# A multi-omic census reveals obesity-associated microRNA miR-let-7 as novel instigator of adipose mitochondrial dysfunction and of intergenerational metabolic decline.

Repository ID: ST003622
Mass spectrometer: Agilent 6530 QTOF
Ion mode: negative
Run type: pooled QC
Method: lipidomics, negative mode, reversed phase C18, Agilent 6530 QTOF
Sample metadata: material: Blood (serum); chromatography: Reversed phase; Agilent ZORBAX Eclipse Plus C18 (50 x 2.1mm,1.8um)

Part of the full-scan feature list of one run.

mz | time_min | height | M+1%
1013.675 | 2.82 | 1.3e3 | 68
875.467 | 2.82 | 1.3e3 | -
579.220 | 2.82 | 1.2e3 | -
851.474 | 2.82 | 1.1e3 | -
531.340 | 2.82 | 1.1e3 | -
823.493 | 2.82 | 1.1e3 | 59
283.256 | 2.82 | 3.3e3 | 32
463.206 | 2.82 | 3.0e3 | 31
412.212 | 2.82 | 2.2e3 | -
461.220 | 2.82 | 2.1e3 | -
339.198 | 2.82 | 1.6e3 | -
668.402 | 2.82 | 1.6e3 | 55
692.412 | 2.82 | 1.5e3 | -
496.370 | 2.82 | 1.1e3 | -
907.676 | 2.82 | 1.1e3 | -
497.219 | 2.83 | 1.9e3 | -
631.242 | 2.83 | 1.5e3 | 47
543.223 | 2.83 | 1.5e3 | -
735.461 | 2.84 | 2.3e3 | -
294.179 | 2.84 | 1.1e3 | -
388.212 | 2.85 | 2.8e3 | -
401.214 | 2.85 | 1.6e3 | -
371.220 | 2.85 | 1.1e3 | -
441.253 | 2.86 | 1.6e3 | -
339.205 | 2.86 | 1.2e3 | -
475.208 | 2.86 | 1.1e3 | -
217.122 | 2.87 | 1.8e3 | -
155.000 | 2.87 | 1.4e3 | -
221.010 | 2.87 | 1.1e3 | -
445.320 | 2.88 | 1.7e3 | -
729.457 | 2.88 | 1.5e3 | 52
325.183 | 2.88 | 1.5e3 | -
253.032 | 2.88 | 1.3e3 | -
475.210 | 2.89 | 1.4e3 | -
493.335 | 2.90 | 2.1e3 | 45
490.281 | 2.90 | 2.1e3 | -
373.017 | 2.90 | 1.2e3 | -
499.171 | 2.91 | 2.9e3 | -
283.033 | 2.91 | 1.5e3 | -
158.938 | 2.91 | 1.2e3 | -
520.907 | 2.92 | 1.1e3 | -
239.057 | 2.92 | 3.3e3 | -
165.040 | 2.92 | 2.3e3 | -
239.088 | 2.92 | 2.2e3 | -
645.126 | 2.92 | 1.3e3 | -
633.034 | 2.92 | 1.3e3 | -
636.421 | 2.93 | 1.8e3 | 45
91.022 | 2.93 | 1.5e3 | -
647.129 | 2.93 | 1.2e3 | 40
352.210 | 2.93 | 1.2e3 | -
225.059 | 2.94 | 1.6e3 | -
495.355 | 2.94 | 1.1e3 | -
541.373 | 2.94 | 1.1e3 | -
508.354 | 2.95 | 1.7e3 | -
423.148 | 2.95 | 1.5e3 | -
709.018 | 2.95 | 1.5e3 | -
113.070 | 2.96 | 2.6e3 | -
627.018 | 2.96 | 1.9e3 | 29
374.992 | 2.96 | 1.6e3 | -
234.974 | 2.96 | 1.3e3 | -
689.426 | 2.96 | 1.1e3 | -
101.933 | 2.97 | 1.2e3 | -
373.015 | 2.97 | 1.1e3 | -
687.413 | 2.98 | 2.2e3 | 36
576.427 | 2.98 | 1.7e3 | -
171.097 | 2.98 | 1.2e3 | -
277.185 | 2.99 | 1.9e3 | -
624.393 | 2.99 | 1.2e3 | -
685.433 | 3.00 | 2.4e3 | 50
525.236 | 3.00 | 1.3e3 | -
741.233 | 3.01 | 2.4e3 | -
823.236 | 3.01 | 1.6e3 | -
311.167 | 3.01 | 1.3e3 | -
767.442 | 3.01 | 1.2e3 | -
639.451 | 3.01 | 1.6e3 | -
321.000 | 3.01 | 1.2e3 | -
325.187 | 3.01 | 1.2e3 | -
479.252 | 3.02 | 2.2e3 | -
493.253 | 3.02 | 2.0e3 | -
660.233 | 3.02 | 1.9e3 | -
487.227 | 3.02 | 1.7e3 | -
454.118 | 3.02 | 1.6e3 | -
735.465 | 3.02 | 1.4e3 | -
358.993 | 3.02 | 1.3e3 | -
335.034 | 3.02 | 1.2e3 | -
599.221 | 3.02 | 1.1e3 | -
276.991 | 3.03 | 3.3e3 | -
397.242 | 3.03 | 2.8e3 | -
313.192 | 3.03 | 2.7e3 | -
1051.670 | 3.03 | 2.4e3 | 65
449.246 | 3.03 | 2.2e3 | -
937.455 | 3.03 | 2.2e3 | -
517.216 | 3.03 | 2.2e3 | 35
1057.684 | 3.03 | 1.9e3 | 55
689.466 | 3.03 | 1.6e3 | -
555.215 | 3.03 | 1.5e3 | -
803.508 | 3.03 | 1.3e3 | 63
403.121 | 3.03 | 1.3e3 | -
417.227 | 3.03 | 1.2e3 | -
618.452 | 3.03 | 1.1e3 | -
377.091 | 3.03 | 1.1e3 | -
351.222 | 3.04 | 3.0e3 | -
975.681 | 3.04 | 2.6e3 | 67
969.665 | 3.04 | 2.5e3 | -
596.364 | 3.04 | 2.5e3 | 62
376.100 | 3.04 | 2.3e3 | -
887.661 | 3.04 | 2.1e3 | 57
422.130 | 3.04 | 2.0e3 | -
253.031 | 3.04 | 1.9e3 | -
225.005 | 3.04 | 1.8e3 | -
597.371 | 3.04 | 1.8e3 | -
631.427 | 3.04 | 1.6e3 | 52
341.213 | 3.04 | 1.6e3 | -
713.438 | 3.04 | 1.5e3 | 58
352.219 | 3.04 | 1.5e3 | -
1133.673 | 3.04 | 1.5e3 | 69
943.473 | 3.04 | 1.4e3 | 62
1176.238 | 3.05 | 3.0e3 | 40
473.208 | 3.05 | 2.9e3 | -
531.254 | 3.05 | 1.8e3 | -
319.237 | 3.05 | 1.6e3 | -
666.252 | 3.05 | 1.5e3 | -
283.032 | 3.05 | 1.4e3 | -
395.203 | 3.05 | 1.4e3 | -
477.199 | 3.05 | 1.3e3 | -
559.202 | 3.05 | 1.1e3 | -
405.222 | 3.06 | 2.1e3 | -
179.055 | 3.06 | 1.8e3 | -
430.156 | 3.06 | 1.7e3 | -
938.459 | 3.06 | 1.4e3 | -
1019.458 | 3.06 | 1.3e3 | 48
423.133 | 3.06 | 1.3e3 | -
396.215 | 3.06 | 1.2e3 | -
599.216 | 3.06 | 1.1e3 | -
323.219 | 3.06 | 2.8e3 | -
750.532 | 3.06 | 2.4e3 | -
358.997 | 3.06 | 1.3e3 | -
747.249 | 3.07 | 1.6e3 | -
223.140 | 3.07 | 1.5e3 | -
751.522 | 3.07 | 1.3e3 | -
469.257 | 3.08 | 2.3e3 | -
447.342 | 3.08 | 1.2e3 | -
239.092 | 3.09 | 2.2e3 | -
195.083 | 3.09 | 1.4e3 | -
665.468 | 3.09 | 1.4e3 | 51
655.422 | 3.10 | 1.5e3 | -
475.212 | 3.10 | 1.3e3 | -
819.522 | 3.10 | 1.2e3 | -
641.415 | 3.11 | 2.9e3 | 49
509.329 | 3.11 | 2.8e3 | -
233.028 | 3.11 | 1.1e3 | -
633.035 | 3.12 | 1.3e3 | -
221.006 | 3.12 | 1.2e3 | -
418.322 | 3.12 | 1.2e3 | -
545.014 | 3.13 | 2.5e3 | -
499.176 | 3.13 | 2.3e3 | -
551.031 | 3.13 | 2.2e3 | -
373.011 | 3.13 | 1.3e3 | -
619.395 | 3.13 | 1.1e3 | -
421.156 | 3.14 | 2.8e3 | -
709.019 | 3.14 | 1.4e3 | -
627.017 | 3.15 | 2.0e3 | -
759.498 | 3.15 | 1.8e3 | 49
197.048 | 3.15 | 1.8e3 | -
202.033 | 3.15 | 1.2e3 | -
291.007 | 3.16 | 1.7e3 | -
620.448 | 3.16 | 1.7e3 | -
397.230 | 3.16 | 1.5e3 | -
157.083 | 3.16 | 1.2e3 | -
589.432 | 3.16 | 2.5e3 | -
389.291 | 3.16 | 2.0e3 | 34
493.253 | 3.18 | 2.1e3 | -
559.467 | 3.19 | 2.9e3 | 35
633.481 | 3.19 | 2.0e3 | -
576.429 | 3.19 | 1.6e3 | -
358.996 | 3.19 | 1.4e3 | -
225.008 | 3.19 | 1.4e3 | -
558.418 | 3.19 | 1.1e3 | -
495.367 | 3.20 | 3.1e3 | 31
641.467 | 3.20 | 2.9e3 | 38
776.546 | 3.20 | 1.9e3 | 63
715.477 | 3.20 | 1.8e3 | 58
375.178 | 3.20 | 1.7e3 | -
692.266 | 3.20 | 1.3e3 | -
340.212 | 3.20 | 1.2e3 | -
116.971 | 3.21 | 3.0e3 | -
431.237 | 3.21 | 2.5e3 | -
546.417 | 3.21 | 2.4e3 | 36
454.117 | 3.21 | 1.5e3 | -
341.266 | 3.21 | 1.4e3 | -
679.232 | 3.21 | 1.2e3 | -
775.495 | 3.21 | 1.2e3 | -
118.968 | 3.21 | 1.2e3 | -
1202.250 | 3.21 | 3.2e3 | -
475.263 | 3.21 | 3.1e3 | 31
581.229 | 3.21 | 2.0e3 | 28
441.250 | 3.21 | 1.9e3 | -
557.268 | 3.21 | 1.9e3 | -
965.709 | 3.22 | 3.4e3 | 56
913.498 | 3.22 | 3.3e3 | 57
